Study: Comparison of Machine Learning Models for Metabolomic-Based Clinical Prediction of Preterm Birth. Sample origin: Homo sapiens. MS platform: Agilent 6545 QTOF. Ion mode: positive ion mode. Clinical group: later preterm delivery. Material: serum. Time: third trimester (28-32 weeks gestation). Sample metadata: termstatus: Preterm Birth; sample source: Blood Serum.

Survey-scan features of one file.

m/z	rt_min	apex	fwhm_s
816.480	5.06	1.5e3	15
282.131	5.06	8.0e2	4
219.099	5.06	1.8e3	4
928.549	5.06	8.4e2	16
392.232	5.07	8.8e2	8
188.070	5.07	5.8e2	3
401.176	5.08	2.8e3	4
927.547	5.08	1.4e3	14
167.594	5.08	1.2e3	5
149.552	5.08	1.1e3	4
201.112	5.09	8.4e2	4
263.086	5.09	7.8e2	4
244.107	5.09	6.3e2	4
83.085	5.09	6.2e2	7
150.089	5.09	3.0e3	6
104.044	5.09	2.1e3	7
983.582	5.09	1.3e3	13
125.059	5.09	6.5e2	6
212.059	5.10	2.7e3	6
177.088	5.10	2.5e3	3
145.070	5.10	2.0e3	7
279.083	5.10	8.6e2	3
124.557	5.10	3.8e3	7
281.174	5.10	1.2e3	3
335.136	5.11	3.1e3	5
255.206	5.11	8.8e2	4
509.291	5.11	8.8e2	6
984.083	5.11	7.4e2	13
317.156	5.11	7.2e2	4
199.130	5.11	5.8e2	4
221.078	5.11	8.1e2	9
384.203	5.11	6.7e2	3
251.184	5.12	4.1e3	6
189.089	5.12	3.8e3	4
287.146	5.12	1.9e3	11
125.096	5.12	1.0e3	5
259.151	5.12	5.9e2	3
239.089	5.12	2.9e3	9
213.146	5.12	1.8e3	3
232.985	5.13	1.6e3	6
983.080	5.14	1.0e3	13
167.070	5.15	9.9e2	3
483.292	5.15	8.3e2	3
191.067	5.15	6.0e2	4
188.143	5.16	7.3e2	7
879.520	5.16	6.2e2	18
934.551	5.16	5.8e2	15
109.101	5.16	7.1e2	6
157.133	5.17	2.0e3	3
247.093	5.17	1.8e3	3
163.549	5.17	6.2e2	3
256.165	5.18	1.4e3	3
131.085	5.19	7.8e2	4
240.120	5.20	3.2e3	3
207.158	5.20	2.2e3	11
406.215	5.20	9.4e2	3
224.126	5.20	9.2e2	4
206.081	5.20	7.4e2	4
164.104	5.21	4.5e3	3
267.156	5.21	2.9e3	3
249.109	5.21	2.1e3	6
435.255	5.21	4.4e3	7
405.208	5.22	1.1e3	8
210.111	5.22	8.0e2	3
107.513	5.22	7.4e2	4
135.044	5.22	1.2e3	4
263.125	5.23	2.1e3	4
167.106	5.23	1.1e3	4
312.142	5.23	1.1e3	5
194.117	5.24	2.4e3	4
208.130	5.24	1.3e3	6
148.544	5.24	8.9e2	4
291.111	5.25	3.3e3	11
217.107	5.25	3.1e3	3
317.192	5.25	4.3e3	8
135.080	5.25	8.9e2	5
173.080	5.25	8.3e2	4
455.187	5.25	8.2e2	3
255.119	5.26	2.9e3	8
266.174	5.26	9.7e2	3
130.122	5.26	3.1e3	3
283.114	5.27	4.2e3	4
123.057	5.27	1.8e3	10
670.993	5.27	7.6e2	4
589.310	5.27	6.8e2	4
321.130	5.29	1.7e3	8
497.307	5.29	6.4e2	7
295.151	5.30	2.8e3	11
223.072	5.30	1.8e3	6
353.119	5.30	1.4e3	3
389.179	5.30	1.3e3	6
386.240	5.30	7.9e2	5
383.203	5.31	1.3e3	5
227.088	5.31	1.1e3	5
299.145	5.31	1.0e3	10
172.133	5.31	8.6e2	4
225.146	5.31	6.7e2	7
239.126	5.31	2.0e3	5
611.323	5.32	8.3e2	4
337.124	5.32	5.9e2	4
327.140	5.33	2.2e3	4
302.210	5.33	6.5e2	3
223.093	5.34	3.4e3	8
186.149	5.34	1.2e3	4
231.022	5.34	1.2e3	3
479.281	5.35	2.6e3	7
197.078	5.35	1.8e3	3
200.128	5.35	6.5e2	4
221.114	5.36	4.5e3	5
449.234	5.36	8.1e2	7
245.114	5.36	1.4e3	4
268.158	5.36	9.3e2	4
362.222	5.36	7.8e2	9
171.049	5.36	7.6e2	4
265.104	5.37	1.4e3	7
633.336	5.37	7.5e2	4
163.073	5.37	6.5e2	4
275.088	5.37	6.4e2	6
167.038	5.37	8.1e2	9
209.048	5.38	2.0e3	9
153.091	5.39	2.1e3	12
208.064	5.39	6.8e2	9
385.158	5.39	6.3e2	6
250.074	5.40	6.5e2	8
219.098	5.41	4.6e3	3
197.117	5.41	1.2e3	3
277.140	5.41	1.1e3	4
331.171	5.41	7.8e2	13
116.535	5.41	6.4e2	8
213.120	5.42	1.3e3	3
112.084	5.42	1.2e3	9
127.538	5.42	6.0e2	4
619.750	5.43	2.1e3	3
630.740	5.43	1.1e3	3
655.349	5.43	6.7e2	5
308.146	5.43	6.6e2	3
305.135	5.43	6.1e2	22
638.723	5.43	2.6e3	4
272.162	5.44	9.7e2	4
183.101	5.44	6.9e2	4
101.043	5.44	6.0e2	3
247.088	5.45	1.1e3	2
163.132	5.46	2.6e3	3
355.135	5.46	1.2e3	6
677.362	5.46	5.8e2	4
221.078	5.46	2.6e3	5
283.114	5.46	1.7e3	6
107.070	5.46	6.1e2	3
523.307	5.47	1.6e3	7
241.104	5.47	3.5e3	5
223.169	5.47	9.1e2	3
232.190	5.47	6.1e2	3
493.260	5.47	5.8e2	8
313.124	5.48	7.0e2	5
359.007	5.48	6.9e2	3
241.203	5.48	1.2e3	4
406.247	5.48	9.6e2	9
123.080	5.49	2.3e3	5
109.064	5.49	5.9e2	4
279.119	5.49	2.0e3	9
213.049	5.49	1.2e3	4
235.094	5.50	1.6e3	3
397.151	5.50	6.6e2	3
139.006	5.51	3.3e3	4
273.168	5.51	2.5e3	3
284.056	5.51	1.5e3	4
199.080	5.51	1.0e3	4
403.169	5.51	9.0e2	3
143.106	5.51	6.2e2	4
171.101	5.51	4.1e3	4
421.180	5.51	3.7e3	2
125.096	5.51	2.3e3	4
253.104	5.51	2.2e3	7
268.084	5.51	2.0e3	5
603.267	5.51	1.9e3	2
180.033	5.51	1.7e3	4
309.166	5.51	1.5e3	9
437.144	5.51	9.0e2	3
327.140	5.51	8.8e2	4
160.057	5.51	8.7e2	5
431.134	5.51	7.7e2	2
625.249	5.51	6.6e2	2
111.543	5.51	6.5e2	4
125.541	5.52	2.7e3	13
135.048	5.52	1.2e3	3
283.049	5.52	1.1e3	4
302.137	5.52	6.8e2	3
430.126	5.52	6.7e2	3
251.087	5.52	5.8e2	6
309.130	5.53	3.7e3	3
155.060	5.53	7.7e2	4
459.188	5.53	6.5e2	3
295.114	5.53	6.0e2	18
465.205	5.53	6.0e2	3
247.092	5.53	7.3e2	6
215.127	5.54	2.7e3	3
233.138	5.54	1.8e3	3
230.098	5.54	1.0e3	3
375.197	5.54	7.0e2	9
271.151	5.54	4.4e3	13
277.102	5.54	1.3e3	5
156.559	5.54	1.2e3	4
291.119	5.54	9.9e2	5
345.187	5.55	1.4e3	10
567.333	5.55	1.2e3	7
216.196	5.56	6.1e2	3
202.017	5.58	1.7e3	3
305.099	5.58	1.4e3	3
208.035	5.58	1.1e3	4
217.989	5.58	7.3e2	4
160.991	5.58	3.0e3	3
283.151	5.58	1.9e3	5
198.148	5.58	1.1e3	4
206.115	5.58	6.8e2	3
234.993	5.58	6.5e2	3
329.155	5.59	1.8e3	12
213.073	5.59	5.7e2	4
267.120	5.59	2.2e3	16
235.153	5.59	1.1e3	5
197.115	5.59	1.1e3	5
101.060	5.59	9.9e2	7
565.195	5.59	7.6e2	4
563.198	5.60	1.2e3	4
231.169	5.60	8.2e2	6
331.151	5.60	8.5e2	3
205.083	5.62	3.3e3	4
285.166	5.62	2.7e3	3
388.231	5.62	1.8e3	3
155.107	5.63	7.8e2	5
271.114	5.63	3.3e3	5
131.001	5.63	2.1e3	4
126.549	5.63	1.1e3	4
238.142	5.63	1.1e3	3
450.274	5.63	1.0e3	8
292.070	5.63	9.7e2	3
172.027	5.63	8.1e2	4
611.359	5.63	6.5e2	7
275.080	5.64	2.5e3	4
135.554	5.64	2.3e3	4
210.101	5.64	1.8e3	3
213.110	5.64	1.7e3	6
109.101	5.64	1.3e3	7
99.080	5.64	1.0e3	3
191.127	5.64	8.6e2	3
319.151	5.64	6.8e2	4
201.097	5.64	5.9e2	3
217.081	5.64	2.0e3	5
105.033	5.64	6.4e2	4
337.124	5.65	2.0e3	4
419.223	5.65	8.5e2	10
127.111	5.65	7.3e2	5
307.150	5.65	1.7e3	6
186.221	5.65	1.1e3	4
275.101	5.66	4.3e3	3
208.130	5.66	2.3e3	8
265.140	5.66	1.8e3	5
167.117	5.66	1.7e3	4
303.118	5.66	8.1e2	3
191.031	5.67	7.8e2	3
248.089	5.67	6.6e2	3
226.108	5.67	6.1e2	4
162.091	5.67	6.0e2	3
234.112	5.67	3.9e3	3
273.120	5.68	1.3e3	4
188.107	5.68	1.0e3	4
235.129	5.68	9.5e2	4
122.096	5.68	1.3e3	5
300.158	5.68	1.1e3	3
205.132	5.68	9.3e2	4
135.080	5.69	5.8e2	5
177.088	5.69	1.3e3	6
494.300	5.69	7.4e2	8
198.148	5.70	4.6e3	4
475.206	5.71	1.4e3	3
493.297	5.71	3.9e3	8
199.094	5.72	6.3e2	8
267.156	5.73	1.1e3	5
224.185	5.73	6.0e2	4
333.143	5.73	4.4e3	4
207.158	5.73	2.9e3	3
423.197	5.73	6.2e2	3
176.070	5.74	7.6e2	3
280.165	5.74	2.2e3	3
278.174	5.74	6.8e2	3
139.112	5.74	5.9e2	6
489.161	5.75	9.0e2	9
491.158	5.75	6.4e2	9
463.250	5.76	8.4e2	9
397.145	5.77	1.8e3	5
245.174	5.77	9.9e2	4
224.127	5.77	6.3e2	8
355.126	5.78	1.4e3	4
369.151	5.78	1.3e3	4
311.109	5.78	6.6e2	7
301.118	5.78	6.3e2	3
299.145	5.78	1.2e3	7
98.984	5.79	2.3e3	3
241.140	5.79	1.0e3	15
246.094	5.79	1.0e3	3
309.226	5.79	8.2e2	6
164.083	5.79	6.9e2	4
155.047	5.79	6.7e2	3
164.107	5.79	6.7e2	3
227.125	5.79	7.2e2	6
257.099	5.80	1.2e3	13
174.091	5.80	6.2e2	6
343.135	5.80	2.7e3	3
301.161	5.80	1.5e3	11
238.141	5.81	3.0e3	3
309.129	5.81	1.4e3	6
164.070	5.81	1.2e3	4
169.086	5.81	9.6e2	15
327.176	5.81	6.2e2	5
537.323	5.81	2.8e3	8
200.128	5.82	2.5e3	3
359.007	5.82	9.4e2	3
269.099	5.83	3.0e3	5
300.216	5.83	1.3e3	4
287.146	5.84	2.3e3	10
225.110	5.84	1.7e3	5
136.056	5.84	1.5e3	6
206.115	5.84	1.4e3	4
311.145	5.84	4.3e3	3
292.070	5.85	4.5e3	4
205.083	5.85	4.4e3	4
99.080	5.85	4.3e3	5
482.189	5.85	4.2e3	3
172.028	5.85	3.3e3	5
251.088	5.85	2.7e3	12
434.158	5.85	2.4e3	3
281.098	5.85	2.2e3	4
191.127	5.85	1.9e3	3
188.000	5.85	1.8e3	4
161.064	5.85	1.6e3	6
212.098	5.85	1.3e3	3
343.066	5.85	9.2e2	3
229.076	5.85	9.2e2	3
112.990	5.85	8.7e2	4
337.093	5.85	8.5e2	3
425.211	5.85	7.6e2	3
223.048	5.85	7.5e2	3
377.046	5.85	7.1e2	5
273.070	5.85	6.7e2	3
403.228	5.85	6.5e2	4
291.051	5.85	6.3e2	3
86.517	5.85	6.1e2	5
235.092	5.85	2.2e3	5
247.086	5.85	2.0e3	3
218.087	5.85	1.6e3	3
405.205	5.85	1.4e3	3
202.112	5.85	1.2e3	3
297.170	5.85	1.0e3	2
321.122	5.85	9.7e2	2
155.038	5.85	8.9e2	4
290.043	5.85	8.7e2	5
360.056	5.85	7.2e2	4
297.061	5.85	6.8e2	3
273.109	5.85	5.7e2	4
71.085	5.86	1.6e3	5
156.068	5.86	1.1e3	5
237.109	5.86	2.6e3	6
267.120	5.86	1.9e3	5
203.065	5.86	1.8e3	3
203.104	5.86	8.7e2	7
289.147	5.86	6.0e2	2
507.276	5.87	6.4e2	9
351.134	5.88	6.1e2	3
241.104	5.88	3.0e3	4
375.234	5.88	2.3e3	8
194.088	5.88	8.2e2	3
329.192	5.89	1.8e3	6
581.349	5.89	2.0e3	7
179.599	5.89	1.0e3	3
259.151	5.90	1.8e3	4
283.150	5.90	1.7e3	8
129.091	5.90	1.1e3	3
211.094	5.90	2.1e3	4
105.051	5.90	1.6e3	4
240.128	5.91	8.5e2	6
218.117	5.91	7.2e2	6
125.565	5.91	6.8e2	3
125.096	5.91	6.3e2	4
363.271	5.91	9.8e2	3
214.075	5.91	6.8e2	3
178.120	5.92	6.4e2	4
355.125	5.92	1.1e3	3
229.141	5.94	3.1e3	3
222.146	5.94	5.8e2	4
625.375	5.94	1.2e3	8
279.156	5.95	2.0e3	12
179.104	5.95	4.6e3	4
149.059	5.95	2.3e3	3
152.016	5.95	1.1e3	4
105.033	5.95	9.1e2	3
419.260	5.97	3.3e3	9
139.112	5.98	1.4e3	4
195.099	5.99	3.5e3	4
157.122	5.99	7.5e2	3
326.193	5.99	7.4e2	3
126.549	5.99	6.6e2	13
